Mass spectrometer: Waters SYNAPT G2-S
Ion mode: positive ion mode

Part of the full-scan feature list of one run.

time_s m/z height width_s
609 387.187 4.8e3 6
609 105.071 2.2e3 6
609 191.146 9.0e2 9
610 255.161 1.7e3 3
610 299.188 1.8e3 3
610 171.140 1.1e3 5
612 239.094 7.6e2 3
614 373.192 1.2e3 4
614 395.174 1.2e3 5
614 411.149 1.2e3 6
615 301.080 1.2e3 22
619 358.302 1.2e4 4
619 149.025 9.7e3 4
619 245.082 6.0e3 4
619 163.041 1.5e3 4
619 121.029 9.7e2 4
619 307.138 7.5e2 5
622 172.172 7.0e2 5
623 269.177 6.7e2 6
623 209.156 6.6e2 9
623 338.347 7.3e2 4
623 267.161 7.1e2 4
625 376.266 6.9e3 5
625 398.247 9.1e2 4
626 251.004 2.3e3 5
626 476.176 1.4e3 6
626 327.013 1.2e3 6
626 98.985 3.6e3 6
626 174.994 2.5e3 6
626 785.293 1.8e3 6
626 249.189 9.4e2 2
626 460.202 1.9e3 5
626 352.990 1.0e3 4
626 329.010 1.0e3 6
627 348.996 3.0e3 6
627 769.319 1.2e3 6
627 786.296 8.1e2 2
628 579.369 7.8e2 4
630 351.263 9.0e2 8
630 557.358 7.7e2 5
